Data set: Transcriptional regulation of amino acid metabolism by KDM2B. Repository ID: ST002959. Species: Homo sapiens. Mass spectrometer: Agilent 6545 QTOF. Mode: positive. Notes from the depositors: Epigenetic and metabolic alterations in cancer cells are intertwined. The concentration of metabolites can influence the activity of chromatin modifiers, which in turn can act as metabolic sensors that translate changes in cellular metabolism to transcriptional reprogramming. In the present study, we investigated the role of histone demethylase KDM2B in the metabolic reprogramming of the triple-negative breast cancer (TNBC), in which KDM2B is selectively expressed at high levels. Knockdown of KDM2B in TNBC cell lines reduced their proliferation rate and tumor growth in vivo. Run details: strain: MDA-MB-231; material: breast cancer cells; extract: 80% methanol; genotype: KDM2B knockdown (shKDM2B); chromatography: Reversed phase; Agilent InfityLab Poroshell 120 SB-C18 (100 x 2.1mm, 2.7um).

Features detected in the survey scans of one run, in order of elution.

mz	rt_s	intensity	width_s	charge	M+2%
281.2469	911	1.6e5	52	-	-
853.2254	911	1.5e5	3	-	-
449.0989	911	3.0e5	4	1	-
318.2989	913	7.4e5	5	1	-
274.2003	913	4.0e5	6	-	-
262.2008	914	3.2e5	5	-	-
153.0050	914	1.4e5	10	-	-
225.1840	914	5.3e5	8	-	-
104.0755	915	3.1e5	33	-	-
332.1187	916	7.3e5	45	-	-
285.2047	916	2.6e5	6	-	-
317.2673	916	2.3e5	6	-	-
299.2576	916	1.6e5	10	-	-
352.2952	916	1.2e6	4	1	-
301.1880	916	9.6e5	4	-	-
379.1307	916	7.3e5	4	1	-
297.0816	916	6.8e5	67	-	-
163.1115	916	6.0e5	4	-	-
366.2744	916	5.5e5	4	1	-
302.2317	916	3.3e5	5	-	-
267.1951	916	3.3e5	3	-	-
363.1579	916	2.0e5	4	-	-
197.1892	916	1.8e5	10	-	-
137.1322	917	1.5e5	29	-	-
291.1947	918	1.3e6	4	1	-
221.1168	918	1.1e6	5	1	-
191.0848	918	7.6e5	4	-	-
147.0438	918	3.9e5	4	-	-
123.0803	918	3.4e5	169	-	-
300.2889	918	2.6e5	27	-	-
203.1060	918	2.1e5	4	-	-
315.0916	918	1.8e5	40	-	-
409.1299	918	1.7e5	3	-	-
223.0629	919	5.3e5	29	-	-
193.1583	919	3.6e5	10	-	-
276.2164	919	3.6e5	5	-	-
294.2419	919	2.9e5	4	-	-
374.3407	919	2.7e5	5	1	-
274.2730	919	2.4e5	6	1	-
272.2575	919	1.7e5	5	-	-
127.0729	919	1.5e5	15	-	-
270.2417	919	1.5e5	4	-	-
273.2055	920	7.5e5	4	-	-
181.0376	920	6.8e5	194	-	-
216.1952	920	2.0e5	41	-	-
162.9886	920	8.2e5	93	-	-
282.2054	920	2.1e5	5	-	-
181.1583	920	1.6e5	17	-	-
297.2888	921	1.0e6	9	1	-
515.5490	922	4.9e5	3	1	-
411.1226	922	2.3e5	6	-	-
298.0808	922	1.5e5	37	-	-
482.3684	923	5.0e5	8	1	-
302.2678	924	2.6e5	6	-	-
101.0599	924	2.1e5	6	-	-
257.2103	925	1.3e6	6	-	-
274.2364	925	6.5e5	8	1	-
284.2941	925	2.0e5	3	-	-
143.0699	925	1.7e5	5	-	-
526.3001	925	1.6e5	4	-	-
360.1797	925	1.4e6	6	1	-
163.0748	925	1.1e6	3	-	-
343.1527	925	1.0e6	6	1	-
431.3827	925	5.6e5	21	-	-
83.0860	925	1.8e5	9	-	-
458.1797	926	9.8e5	4	1	-
388.2104	926	3.2e5	6	1	-
288.2160	927	2.6e5	8	-	-
256.2626	927	2.2e5	4	-	-
227.1997	927	3.8e5	62	-	-
117.0910	927	2.7e5	35	-	-
432.3870	927	1.7e5	26	-	-
362.2896	928	2.1e5	6	-	-
290.2313	929	6.4e5	4	-	-
301.2363	929	4.6e5	5	-	-
287.2208	929	2.6e5	5	-	-
327.2519	929	1.8e5	15	-	-
272.2935	929	1.7e5	4	-	-
221.1529	930	7.9e5	5	1	-
334.2211	930	1.5e5	8	-	-
297.2890	930	1.3e6	6	-	-
452.3209	930	2.7e5	5	1	-
245.1935	930	1.6e5	33	-	-
288.2523	931	8.2e5	5	1	-
497.1592	931	2.1e5	5	-	-
311.3051	932	7.1e5	18	-	-
426.3201	932	4.5e5	4	-	-
443.1118	932	2.8e5	5	1	-
299.2317	932	2.4e5	5	-	-
162.9888	932	9.2e5	7	-	-
375.2180	932	4.4e5	18	1	-
209.1529	932	3.2e5	30	-	-
281.2468	932	1.7e5	11	-	-
343.1921	932	1.6e5	9	-	-
471.1070	933	2.4e5	6	1	-
269.2100	934	3.6e5	15	1	-
314.2680	934	1.4e5	8	-	-
251.1997	934	1.4e5	17	-	-
243.1945	934	5.9e5	16	-	-
286.2365	934	5.8e5	8	1	-
215.1820	934	4.6e5	76	-	-
417.3472	935	2.3e5	6	-	-
197.1894	935	1.6e5	10	-	-
352.2467	936	3.9e5	3	-	-
301.1395	936	2.1e5	4	-	-
205.0854	937	1.1e6	6	1	-
323.2322	937	5.4e5	4	-	-
104.0755	937	3.2e5	8	-	-
150.0264	937	3.2e5	5	-	-
298.2926	937	3.0e5	6	-	-
362.2528	937	1.9e5	9	-	-
330.1687	938	1.2e6	5	1	-
288.2522	938	7.6e5	6	1	-
386.2316	938	3.8e5	4	1	-
290.2314	939	3.4e5	8	-	-
325.3204	940	8.7e5	10	1	-
104.1070	940	5.5e5	5	-	-
264.1951	940	4.9e5	4	-	-
274.2732	940	2.5e5	3	-	-
391.1527	940	2.1e5	4	-	-
380.2412	940	2.1e5	4	-	-
394.2691	940	1.6e5	4	-	-
397.0968	940	1.5e5	3	-	-
407.1258	941	9.1e5	4	1	7
306.1924	941	4.9e5	4	-	-
251.1385	941	2.8e5	4	-	-
366.2629	941	2.8e5	6	1	-
117.1022	941	2.7e5	10	-	-
269.2468	942	8.9e5	6	-	-
286.2732	942	4.0e5	6	-	-
284.2942	942	3.0e5	4	-	-
289.2361	942	2.1e5	6	-	-
507.1429	943	3.2e5	7	1	-
280.1617	944	1.2e6	5	-	-
274.2364	944	3.8e5	3	-	-
335.2316	944	3.4e5	4	-	-
303.2058	944	3.3e5	4	-	-
469.1276	945	2.8e5	4	-	-
362.2893	945	1.5e5	5	-	-
339.3447	945	1.5e5	27	-	-
288.2159	946	5.7e5	7	-	-
330.2623	946	3.1e5	7	-	-
136.0213	946	1.9e5	5	-	-
297.2413	946	2.4e5	6	-	-
461.0772	947	3.6e5	4	1	36
261.1839	948	4.3e5	5	-	-
404.3001	948	1.6e5	15	-	-
281.2939	948	4.7e5	3	-	-
453.3673	948	1.9e5	4	-	-
436.3258	948	1.7e5	8	-	-
275.1056	950	2.5e5	4	-	-
478.3366	950	1.7e5	20	1	-
289.1906	950	3.6e5	4	-	-
350.2795	950	2.3e5	4	-	-
364.2944	951	1.3e6	4	1	-
323.2320	951	1.1e6	4	1	-
391.1306	951	1.0e6	4	1	13
378.2743	951	4.5e5	4	1	-
163.1114	951	3.5e5	3	-	-
259.1658	951	3.3e5	4	-	-
308.2324	951	3.3e5	3	-	-
322.2480	951	3.0e5	4	-	-
274.2732	951	2.5e5	6	-	-
392.3258	951	1.5e5	4	-	-
369.1347	952	7.2e5	4	1	28
337.1083	952	4.9e5	5	1	-
351.1241	952	3.8e5	4	1	-
353.1623	952	2.8e5	4	-	-
383.1497	952	2.2e5	3	-	-
375.1578	952	1.9e5	3	-	-
319.0980	952	1.8e5	3	-	-
203.1424	952	1.8e5	6	-	-
321.1651	952	1.5e5	4	-	-
382.3152	952	3.0e5	4	-	-
267.2673	952	2.7e5	44	-	-
160.9896	953	1.8e5	103	-	-
362.2525	953	1.6e5	10	-	-
315.1945	954	8.5e5	4	-	-
266.2106	954	3.1e5	5	-	-
334.2208	954	2.2e5	3	-	-
540.4090	955	5.9e5	7	1	-
209.1893	955	1.5e5	13	-	-
326.3775	955	1.1e6	4	1	-
297.2412	955	7.4e5	8	1	-
257.2103	955	5.9e5	5	-	-
314.2682	955	4.7e5	6	-	-
239.1995	955	3.4e5	13	1	-
251.1997	955	2.4e5	8	-	-
207.1736	955	2.3e5	37	-	-
417.3199	955	1.6e5	4	-	-
312.3249	956	8.8e5	28	1	-
243.1945	956	5.0e5	6	-	-
426.3409	956	3.2e5	5	-	-
276.2156	956	2.5e5	8	-	-
287.2209	956	2.4e5	3	-	-
260.2208	956	2.3e5	5	-	-
150.0151	956	1.5e5	59	-	-
342.2996	956	1.4e5	9	-	-
273.2050	957	3.9e5	6	-	-
290.2312	957	1.6e5	4	-	-
